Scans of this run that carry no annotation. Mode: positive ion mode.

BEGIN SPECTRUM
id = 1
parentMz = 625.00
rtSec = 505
mz        Height
===================
573.304   100
429.189   77
497.236   74
160.076   70
417.225   50
207.066   48
328.300   37
265.108   32
619.181   32
149.024   31
END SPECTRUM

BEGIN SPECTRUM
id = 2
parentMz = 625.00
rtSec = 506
mz        Height
===================
497.236   100
160.076   71
210.087   45
573.303   44
429.189   44
207.065   43
417.225   33
328.300   32
201.047   32
255.150   31
END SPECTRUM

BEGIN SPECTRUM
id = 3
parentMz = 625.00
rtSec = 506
mz        Height
===================
497.236   100
160.076   56
210.087   53
617.329   46
621.419   33
250.160   30
207.066   30
328.299   27
279.093   25
255.151   24
END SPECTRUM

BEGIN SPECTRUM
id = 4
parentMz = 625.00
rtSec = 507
mz        Height
===================
617.329   100
497.236   90
210.087   49
160.076   48
250.160   37
618.334   36
621.418   34
207.066   24
328.301   24
279.094   23
END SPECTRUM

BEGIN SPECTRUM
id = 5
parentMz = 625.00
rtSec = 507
mz        Height
===================
617.330   100
497.236   39
618.334   33
160.076   24
621.419   22
250.159   22
210.087   20
429.189   19
328.301   12
201.047   12
END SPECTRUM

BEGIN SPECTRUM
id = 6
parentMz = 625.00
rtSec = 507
mz        Height
===================
617.329   100
618.333   32
429.188   25
621.418   23
497.236   23
160.076   20
423.200   19
250.159   18
210.087   12
328.300   10
END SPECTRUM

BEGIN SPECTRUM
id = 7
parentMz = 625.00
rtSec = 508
mz        Height
===================
617.329   100
423.199   63
429.189   36
618.333   33
621.418   32
160.076   24
250.159   18
497.236   18
424.202   14
328.300   11
END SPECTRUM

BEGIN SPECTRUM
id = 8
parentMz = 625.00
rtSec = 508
mz        Height
===================
423.199   100
617.330   44
621.418   26
424.202   21
429.188   21
160.076   15
618.333   15
276.102   12
250.159   9
203.107   9
END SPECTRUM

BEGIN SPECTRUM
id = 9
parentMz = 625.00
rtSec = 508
mz        Height
===================
423.199   100
424.203   21
276.102   20
621.419   18
617.331   14
160.076   9
203.107   8
429.189   7
622.421   5
328.300   5
END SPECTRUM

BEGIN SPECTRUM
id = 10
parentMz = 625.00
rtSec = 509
mz        Height
===================
423.199   100
276.102   31
424.203   22
621.418   17
203.107   9
160.076   7
277.106   6
617.330   6
622.422   5
425.207   4
END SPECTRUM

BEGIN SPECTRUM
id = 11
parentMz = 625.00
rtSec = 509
mz        Height
===================
423.199   100
276.102   44
424.203   24
621.418   19
203.107   9
277.106   8
160.077   8
622.422   6
425.208   5
210.087   5
END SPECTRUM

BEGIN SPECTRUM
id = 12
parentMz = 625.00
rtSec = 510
mz        Height
===================
423.199   100
276.103   59
621.419   27
424.203   21
277.106   11
160.076   11
203.107   9
622.422   8
311.127   7
425.209   6
END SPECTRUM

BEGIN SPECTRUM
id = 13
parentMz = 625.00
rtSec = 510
mz        Height
===================
423.199   100
276.102   84
621.418   46
311.127   22
424.203   21
160.076   20
305.111   18
277.105   16
622.422   15
203.106   13
END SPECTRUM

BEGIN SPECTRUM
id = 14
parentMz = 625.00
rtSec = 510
mz        Height
===================
423.199   100
276.103   69
621.418   60
311.127   34
305.111   28
160.076   28
424.203   21
599.263   19
622.421   19
279.094   18
END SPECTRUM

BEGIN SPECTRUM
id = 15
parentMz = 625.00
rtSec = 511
mz        Height
===================
423.200   100
621.419   45
311.127   26
276.103   23
305.111   21
424.203   21
160.077   21
203.107   20
599.264   14
622.422   14
END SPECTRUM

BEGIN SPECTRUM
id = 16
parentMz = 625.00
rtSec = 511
mz        Height
===================
423.199   100
621.418   30
424.203   21
203.107   19
311.127   15
305.111   13
160.076   12
175.113   11
622.421   9
599.264   9
END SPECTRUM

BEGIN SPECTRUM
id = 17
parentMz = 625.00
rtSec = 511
mz        Height
===================
423.199   100
621.419   26
424.203   22
203.107   18
311.127   12
160.077   10
305.111   10
175.113   10
622.422   8
599.264   7
END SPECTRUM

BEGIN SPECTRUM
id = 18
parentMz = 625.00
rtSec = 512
mz        Height
===================
423.200   100
424.204   21
621.420   21
203.108   16
311.128   10
160.077   10
175.113   9
305.111   9
622.423   6
425.210   6
END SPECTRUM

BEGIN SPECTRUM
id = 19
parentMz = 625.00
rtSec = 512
mz        Height
===================
423.199   100
621.419   29
424.202   21
203.107   15
160.076   12
311.127   12
305.111   10
622.422   9
175.112   8
425.210   7
END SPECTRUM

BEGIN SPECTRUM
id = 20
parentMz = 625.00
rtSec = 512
mz        Height
===================
423.199   100
621.418   41
424.203   20
311.127   19
160.076   18
305.111   14
203.107   12
622.422   12
200.201   11
547.345   11
END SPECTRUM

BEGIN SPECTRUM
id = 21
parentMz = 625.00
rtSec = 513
mz        Height
===================
423.199   100
200.201   99
621.418   75
160.076   33
311.127   31
305.111   24
547.345   23
622.422   22
424.203   21
279.094   17
END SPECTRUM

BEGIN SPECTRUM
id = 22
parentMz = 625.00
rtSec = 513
mz        Height
===================
200.202   100
621.418   23
423.199   17
201.205   15
88.076    14
102.092   12
160.076   10
311.127   10
547.345   9
622.421   8
END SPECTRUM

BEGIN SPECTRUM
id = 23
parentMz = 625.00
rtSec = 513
mz        Height
===================
200.202   100
201.205   22
88.076    21
102.092   18
621.418   15
423.199   7
547.345   7
160.076   7
311.127   6
116.107   6
END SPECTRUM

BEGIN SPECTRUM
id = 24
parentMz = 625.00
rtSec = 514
mz        Height
===================
200.201   100
88.076    19
102.092   16
201.204   13
621.418   7
116.107   6
423.199   6
330.336   6
547.346   4
160.076   4
END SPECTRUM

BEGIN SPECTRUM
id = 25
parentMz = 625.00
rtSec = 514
mz        Height
===================
200.201   100
88.076    15
201.204   14
102.092   13
423.199   8
330.336   7
116.107   5
621.419   4
547.346   3
END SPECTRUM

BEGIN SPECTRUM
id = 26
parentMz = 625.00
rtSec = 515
mz        Height
===================
200.201   100
201.205   14
423.199   13
88.076    13
102.092   11
330.337   9
116.107   4
621.418   3
424.203   3
END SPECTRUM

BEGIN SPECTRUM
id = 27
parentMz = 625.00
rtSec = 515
mz        Height
===================
200.202   100
423.199   21
201.205   13
88.076    11
102.092   10
330.337   9
424.203   4
116.107   3
547.346   3
END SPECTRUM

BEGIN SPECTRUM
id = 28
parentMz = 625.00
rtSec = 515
mz        Height
===================
200.202   100
423.199   30
201.204   12
88.076    9
102.092   8
330.336   7
424.203   6
509.236   4
160.076   3
547.345   3
END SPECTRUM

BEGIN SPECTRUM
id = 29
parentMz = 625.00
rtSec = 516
mz        Height
===================
200.202   100
423.200   83
424.203   18
509.237   16
201.205   15
88.076    14
330.335   14
102.092   13
160.077   11
547.346   10
END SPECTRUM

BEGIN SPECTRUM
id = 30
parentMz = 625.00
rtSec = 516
mz        Height
===================
423.200   100
200.201   79
509.237   35
496.264   22
160.076   21
424.203   20
425.214   18
547.345   16
330.332   13
243.093   13
END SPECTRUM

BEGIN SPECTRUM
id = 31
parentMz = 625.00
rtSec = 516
mz        Height
===================
423.200   100
509.237   70
200.202   52
496.265   52
160.076   45
425.215   33
547.346   26
496.767   26
279.095   23
429.189   22
END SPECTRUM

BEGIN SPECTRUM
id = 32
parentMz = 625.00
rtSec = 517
mz        Height
===================
509.236   100
160.076   64
423.200   64
496.264   58
429.189   45
425.214   43
200.201   30
201.047   30
547.345   30
279.094   29
END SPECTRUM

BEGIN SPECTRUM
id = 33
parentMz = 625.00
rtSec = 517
mz        Height
===================
509.236   100
160.076   96
429.188   66
518.277   57
425.215   52
117.058   50
496.263   48
279.094   44
423.200   41
430.222   41
END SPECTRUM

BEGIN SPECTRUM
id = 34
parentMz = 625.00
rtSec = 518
mz        Height
===================
160.076   100
518.277   90
509.236   67
430.223   65
429.189   62
117.058   61
518.780   51
425.215   45
105.070   44
279.094   40
END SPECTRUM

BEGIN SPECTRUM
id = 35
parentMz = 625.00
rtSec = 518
mz        Height
===================
518.278   100
160.076   90
430.224   68
117.059   56
518.779   51
425.215   50
509.237   50
343.132   47
105.071   46
429.190   42
END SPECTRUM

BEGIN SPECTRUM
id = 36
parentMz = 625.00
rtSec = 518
mz        Height
===================
160.076   100
518.277   77
423.200   72
425.214   67
430.223   59
343.132   59
509.236   55
105.070   49
518.779   46
117.059   46
END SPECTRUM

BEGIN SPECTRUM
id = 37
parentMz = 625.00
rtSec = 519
mz        Height
===================
423.199   100
160.076   75
509.236   61
425.214   60
540.289   51
343.132   49
105.070   41
518.277   34
452.237   34
279.094   32
END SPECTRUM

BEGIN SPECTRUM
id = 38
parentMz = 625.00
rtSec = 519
mz        Height
===================
423.199   100
540.289   51
452.238   50
160.076   48
509.236   47
425.214   43
105.070   33
343.132   32
540.791   27
511.251   26
END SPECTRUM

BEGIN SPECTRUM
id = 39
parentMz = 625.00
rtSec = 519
mz        Height
===================
423.199   100
452.238   59
511.252   53
540.290   43
160.076   38
509.236   38
425.214   32
343.132   29
105.070   28
452.739   27
END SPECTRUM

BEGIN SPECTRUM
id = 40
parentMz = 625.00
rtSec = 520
mz        Height
===================
423.199   100
511.252   96
452.237   52
160.076   36
509.236   28
540.289   28
425.214   26
343.131   26
105.070   26
452.739   25
END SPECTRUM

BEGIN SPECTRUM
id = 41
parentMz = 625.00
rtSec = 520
mz        Height
===================
511.252   100
423.199   69
512.255   24
160.076   23
452.238   23
562.303   20
343.132   17
425.214   16
105.070   16
359.240   15
END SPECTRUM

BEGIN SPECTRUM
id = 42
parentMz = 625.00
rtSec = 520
mz        Height
===================
511.252   100
423.199   57
512.255   24
474.251   23
160.076   19
562.303   18
343.132   14
105.070   13
474.753   12
424.202   12
END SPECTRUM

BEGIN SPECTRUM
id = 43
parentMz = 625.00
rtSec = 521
mz        Height
===================
511.252   100
423.199   54
474.251   34
512.255   23
474.753   17
160.076   16
562.303   14
105.070   13
343.131   12
424.202   11
END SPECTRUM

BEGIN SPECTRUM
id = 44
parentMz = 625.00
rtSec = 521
mz        Height
===================
511.252   100
423.199   52
474.251   38
512.255   24
474.753   19
160.076   16
343.132   13
105.070   13
424.203   10
562.305   10
END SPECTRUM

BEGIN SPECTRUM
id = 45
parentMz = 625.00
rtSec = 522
mz        Height
===================
511.252   100
423.199   42
474.251   28
512.255   25
160.076   15
474.752   13
584.316   12
343.132   12
105.070   12
496.263   11
END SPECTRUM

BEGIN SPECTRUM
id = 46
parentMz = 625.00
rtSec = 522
mz        Height
===================
511.251   100
423.199   33
496.264   25
512.255   24
474.250   16
160.076   16
496.766   14
584.316   14
105.070   13
343.132   11
END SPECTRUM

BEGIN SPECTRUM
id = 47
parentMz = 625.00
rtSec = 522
mz        Height
===================
511.251   100
496.264   48
512.255   25
496.766   25
423.200   23
160.076   19
298.348   15
105.070   14
343.132   11
584.316   10
END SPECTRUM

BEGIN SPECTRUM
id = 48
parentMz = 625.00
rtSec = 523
mz        Height
===================
511.252   100
496.264   55
496.766   29
512.255   25
160.076   19
423.200   18
105.070   14
298.347   14
299.220   12
606.329   11
END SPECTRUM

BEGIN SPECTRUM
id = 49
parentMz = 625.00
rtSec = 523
mz        Height
===================
511.252   100
496.264   40
512.255   24
496.766   20
160.076   18
518.277   17
423.199   17
105.070   12
299.220   12
606.329   12
END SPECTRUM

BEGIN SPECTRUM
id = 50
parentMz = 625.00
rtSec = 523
mz        Height
===================
511.252   100
518.278   34
512.255   25
496.264   20
423.200   19
518.779   17
160.076   16
105.071   11
496.766   10
282.222   10
END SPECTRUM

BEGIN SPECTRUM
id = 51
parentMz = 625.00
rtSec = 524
mz        Height
===================
511.252   100
518.277   48
518.779   25
423.200   24
512.255   24
160.076   16
105.071   11
342.316   10
496.263   10
282.222   9
END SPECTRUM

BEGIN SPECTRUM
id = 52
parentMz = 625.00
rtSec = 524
mz        Height
===================
511.252   100
518.277   53
518.779   28
423.199   25
512.255   24
160.076   18
509.237   13
342.316   11
105.070   11
304.300   11
END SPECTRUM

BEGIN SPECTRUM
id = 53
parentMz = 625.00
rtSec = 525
mz        Height
===================
511.252   100
518.277   50
540.290   27
518.778   26
160.076   25
512.255   24
423.199   24
509.236   20
540.791   15
304.300   15
END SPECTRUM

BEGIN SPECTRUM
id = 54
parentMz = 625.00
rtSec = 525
mz        Height
===================
511.252   100
540.290   75
540.792   43
518.278   39
160.076   36
509.237   30
512.255   25
423.200   23
257.108   20
518.780   20
END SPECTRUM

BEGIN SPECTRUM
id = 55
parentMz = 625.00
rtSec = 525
mz        Height
===================
540.290   100
511.252   80
540.792   56
160.076   39
509.236   29
257.107   23
541.294   19
279.094   19
512.255   19
105.070   19
END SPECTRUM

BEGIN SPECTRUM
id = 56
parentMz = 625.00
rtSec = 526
mz        Height
===================
511.251   100
540.289   99
540.791   55
160.076   44
509.236   30
562.302   29
512.255   26
257.107   25
187.112   24
423.199   24
END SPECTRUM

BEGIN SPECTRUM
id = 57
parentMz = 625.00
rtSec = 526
mz        Height
===================
511.252   100
540.290   49
562.303   47
187.112   34
160.076   32
540.792   26
562.804   26
512.256   25
509.236   21
423.199   20
END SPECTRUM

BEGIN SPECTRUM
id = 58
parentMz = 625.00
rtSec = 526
mz        Height
===================
511.252   100
562.303   56
187.113   37
562.805   32
160.076   29
512.255   26
509.237   21
540.289   18
423.199   18
279.095   15
END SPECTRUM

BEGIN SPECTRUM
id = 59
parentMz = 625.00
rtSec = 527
mz        Height
===================
511.251   100
562.303   67
187.112   39
562.804   37
160.076   30
509.236   28
512.255   26
423.199   18
315.195   16
563.306   14
END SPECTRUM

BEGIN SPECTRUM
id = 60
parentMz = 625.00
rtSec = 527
mz        Height
===================
511.252   100
562.304   64
509.236   48
160.076   42
562.805   39
584.316   38
187.112   37
512.255   26
201.047   23
279.094   23
END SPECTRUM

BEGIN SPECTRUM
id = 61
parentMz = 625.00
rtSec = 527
mz        Height
===================
511.251   100
584.315   90
509.235   75
160.076   62
343.245   57
584.817   53
562.303   52
343.131   32
423.199   32
201.047   31
END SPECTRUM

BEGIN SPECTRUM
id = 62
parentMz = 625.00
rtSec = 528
mz        Height
===================
584.316   100
343.246   92
511.251   79
509.236   73
160.076   59
584.818   59
343.131   43
337.114   31
282.221   29
279.094   27
END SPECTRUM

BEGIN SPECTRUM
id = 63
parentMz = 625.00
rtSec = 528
mz        Height
===================
343.245   100
511.251   87
584.316   74
160.076   62
509.236   62
343.131   49
584.818   47
337.115   38
606.329   36
201.047   35
END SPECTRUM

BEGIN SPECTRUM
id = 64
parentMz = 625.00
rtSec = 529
mz        Height
===================
511.252   100
343.245   68
160.076   51
606.328   46
509.236   45
343.132   41
584.315   35
337.115   31
606.830   28
282.222   26
END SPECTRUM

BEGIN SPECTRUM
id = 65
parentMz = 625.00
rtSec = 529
mz        Height
===================
511.251   100
160.076   39
606.330   36
509.236   35
343.246   33
343.132   27
606.832   24
512.255   23
337.115   21
371.142   19
END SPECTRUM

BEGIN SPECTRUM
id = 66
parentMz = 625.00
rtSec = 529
mz        Height
===================
511.251   100
509.236   28
160.076   27
512.254   23
606.329   23
343.131   17
371.142   15
606.831   13
279.094   13
337.114   12
END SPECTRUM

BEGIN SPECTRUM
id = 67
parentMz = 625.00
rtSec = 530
mz        Height
===================
511.251   100
512.255   25
509.236   22
160.076   20
343.131   11
606.329   11
279.094   10
201.048   10
257.107   10
327.157   10
END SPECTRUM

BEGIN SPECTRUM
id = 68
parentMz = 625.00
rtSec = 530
mz        Height
===================
511.251   100
512.254   24
160.076   16
509.236   15
257.107   14
327.157   14
256.100   9
279.094   8
201.047   8
423.199   7
END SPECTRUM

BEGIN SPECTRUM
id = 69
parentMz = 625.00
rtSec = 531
mz        Height
===================
511.251   100
512.255   24
160.076   18
327.157   16
257.107   15
509.236   12
279.094   10
201.047   9
256.100   9
423.200   8
END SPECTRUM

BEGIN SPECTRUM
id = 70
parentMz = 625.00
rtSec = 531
mz        Height
===================
511.251   100
512.255   24
160.076   21
257.107   16
327.157   15
509.237   12
387.271   12
279.094   11
201.047   11
256.100   10
END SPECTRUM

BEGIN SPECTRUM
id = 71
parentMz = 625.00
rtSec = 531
mz        Height
===================
511.251   100
387.271   28
160.076   24
512.254   24
257.107   14
279.093   13
327.157   13
201.047   13
509.235   12
262.217   11
END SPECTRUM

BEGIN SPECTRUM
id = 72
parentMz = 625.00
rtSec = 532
mz        Height
===================
511.251   100
387.271   42
512.254   23
160.076   22
509.235   13
279.094   11
201.047   11
257.107   11
327.157   10
342.315   9
END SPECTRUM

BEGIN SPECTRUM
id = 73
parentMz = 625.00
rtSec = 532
mz        Height
===================
511.251   100
387.271   45
512.255   25
160.076   18
437.214   13
509.235   12
327.157   11
201.047   10
279.094   10
388.275   9
END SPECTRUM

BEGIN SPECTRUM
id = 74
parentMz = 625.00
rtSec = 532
mz        Height
===================
511.251   100
387.271   36
512.254   24
437.215   18
327.157   15
160.076   15
509.236   11
279.094   9
201.047   8
257.108   7
END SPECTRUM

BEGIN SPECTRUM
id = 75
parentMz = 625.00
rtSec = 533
mz        Height
===================
511.251   100
437.215   29
387.271   26
512.254   24
283.264   22
327.157   20
160.076   15
509.235   11
279.094   8
487.324   7
END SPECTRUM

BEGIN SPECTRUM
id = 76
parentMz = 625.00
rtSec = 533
mz        Height
===================
511.251   100
283.263   73
437.214   41
327.157   30
512.255   25
160.076   19
387.271   17
402.358   16
284.266   14
509.235   11
END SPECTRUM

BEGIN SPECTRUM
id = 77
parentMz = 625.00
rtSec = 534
mz        Height
===================
283.263   100
511.251   66
437.215   36
327.157   27
402.358   23
284.266   20
160.076   17
512.255   16
257.107   10
483.179   10
END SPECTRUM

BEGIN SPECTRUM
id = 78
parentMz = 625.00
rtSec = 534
mz        Height
===================
283.263   100
511.251   56
437.215   33
327.156   27
402.358   24
284.266   20
160.076   15
512.254   13
257.107   10
483.179   10
END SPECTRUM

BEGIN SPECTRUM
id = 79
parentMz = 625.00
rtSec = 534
mz        Height
===================
283.263   100
511.251   77
437.215   37
327.157   31
402.357   23
160.076   21
284.266   20
512.255   20
257.107   14
246.128   14
END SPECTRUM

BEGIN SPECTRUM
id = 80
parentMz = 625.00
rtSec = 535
mz        Height
===================
511.252   100
283.263   66
437.215   34
327.157   28
512.254   25
160.076   23
246.127   19
257.107   18
431.297   18
402.358   15
END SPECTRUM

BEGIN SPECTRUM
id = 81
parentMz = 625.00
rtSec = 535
mz        Height
===================
511.251   100
431.297   33
283.264   29
512.255   26
437.215   24
160.076   24
257.107   22
246.127   18
327.157   15
256.100   15
END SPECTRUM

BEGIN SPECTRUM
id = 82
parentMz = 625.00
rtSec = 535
mz        Height
===================
511.251   100
431.298   51
257.107   28
512.255   25
160.076   25
256.100   19
437.215   19
306.205   18
246.128   16
279.094   13
END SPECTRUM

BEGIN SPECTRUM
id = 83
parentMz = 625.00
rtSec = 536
mz        Height
===================
511.251   100
431.298   60
257.107   32
160.076   28
512.255   24
256.100   21
327.078   19
306.205   18
437.215   15
279.093   15
END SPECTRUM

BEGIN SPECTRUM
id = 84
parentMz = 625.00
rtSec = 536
mz        Height
===================
511.251   100
431.297   60
160.076   34
257.107   32
327.078   29
512.255   25
256.100   22
279.094   18
201.047   18
437.215   17
END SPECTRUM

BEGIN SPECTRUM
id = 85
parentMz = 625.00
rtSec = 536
mz        Height
===================
511.251   100
431.298   38
160.076   38
327.078   28
257.107   26
512.255   23
597.289   22
201.047   19
437.215   19
279.093   18
END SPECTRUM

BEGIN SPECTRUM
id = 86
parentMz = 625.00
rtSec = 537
mz        Height
===================
511.251   100
160.076   47
597.288   27
512.254   25
437.214   24
431.298   22
201.047   21
279.094   21
257.106   20
284.238   19
END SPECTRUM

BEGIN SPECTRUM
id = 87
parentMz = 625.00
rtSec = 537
mz        Height
===================
511.251   100
160.076   54
439.230   38
597.289   33
437.215   27
284.238   27
332.332   24
512.255   23
279.093   23
201.047   22
END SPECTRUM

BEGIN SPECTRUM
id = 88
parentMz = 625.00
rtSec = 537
mz        Height
===================
332.331   100
439.230   73
511.251   72
240.269   41
160.076   40
91.054    36
597.288   30
333.335   24
284.237   21
437.214   21
END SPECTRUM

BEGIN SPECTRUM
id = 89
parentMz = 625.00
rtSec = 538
mz        Height
===================
332.331   100
439.230   55
240.269   43
91.055    33
333.334   25
511.251   21
160.076   15
475.324   14
597.288   13
440.234   13
END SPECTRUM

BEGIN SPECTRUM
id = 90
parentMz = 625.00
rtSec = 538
mz        Height
===================
332.331   100
439.230   59
240.269   45
91.054    33
333.334   27
440.234   14
475.323   13
511.251   11
597.288   10
160.076   9
END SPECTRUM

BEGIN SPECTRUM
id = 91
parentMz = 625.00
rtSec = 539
mz        Height
===================
332.332   100
439.230   73
240.269   45
91.055    32
333.335   27
440.234   17
475.324   14
597.288   10
284.332   10
511.251   8
END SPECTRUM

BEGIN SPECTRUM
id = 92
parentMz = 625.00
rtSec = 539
mz        Height
===================
332.331   100
439.230   99
240.269   42
91.055    30
333.335   26
284.332   22
440.234   22
475.324   14
597.288   12
160.076   10
END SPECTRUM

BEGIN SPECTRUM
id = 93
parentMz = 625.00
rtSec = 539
mz        Height
===================
439.230   100
332.331   65
284.332   31
240.269   25
440.233   22
91.054    19
333.335   16
597.288   13
160.076   10
511.252   9
END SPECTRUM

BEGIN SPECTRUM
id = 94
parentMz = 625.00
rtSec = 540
mz        Height
===================
439.230   100
332.331   36
284.331   34
440.233   22
240.269   15
597.288   14
160.076   14
343.224   14
91.055    13
319.224   11
END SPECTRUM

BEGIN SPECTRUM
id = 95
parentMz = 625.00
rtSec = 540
mz        Height
===================
439.230   100
284.331   32
440.233   22
343.224   21
332.331   21
160.076   19
597.288   17
319.224   15
327.157   13
511.251   12
END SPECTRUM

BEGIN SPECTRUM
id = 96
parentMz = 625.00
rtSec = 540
mz        Height
===================
439.230   100
160.076   27
284.331   25
440.233   21
319.225   21
343.224   21
327.157   20
597.288   17
483.179   15
519.349   14
END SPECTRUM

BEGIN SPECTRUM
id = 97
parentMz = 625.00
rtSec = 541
mz        Height
===================
439.230   100
327.157   32
160.076   30
319.224   25
519.349   23
440.233   22
483.179   20
484.185   17
284.331   17
343.224   15
END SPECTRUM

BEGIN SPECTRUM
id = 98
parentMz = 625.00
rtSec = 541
mz        Height
===================
439.230   100
327.157   42
319.225   33
98.985    30
160.076   29
519.350   28
440.234   21
289.154   20
483.179   20
296.295   19
END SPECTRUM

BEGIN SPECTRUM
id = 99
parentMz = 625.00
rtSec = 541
mz        Height
===================
439.230   100
98.984    64
327.157   50
289.154   46
319.224   35
296.295   35
160.076   29
519.350   25
440.233   23
80.974    15
END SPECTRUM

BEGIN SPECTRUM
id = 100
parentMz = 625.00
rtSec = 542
mz        Height
===================
98.985    100
439.230   96
289.154   82
296.295   45
327.157   43
319.225   35
160.076   26
80.974    24
440.233   21
519.349   16
END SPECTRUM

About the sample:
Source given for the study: cover crops
Preparation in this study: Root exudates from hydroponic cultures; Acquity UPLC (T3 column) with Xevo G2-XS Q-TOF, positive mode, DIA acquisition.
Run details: setting: hydroponic; method: UPLC T3 column, positive mode, Q-TOF DIA; material: root exudate
Data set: CoverCrop RootExudates LCMS/MS DIA
Accession: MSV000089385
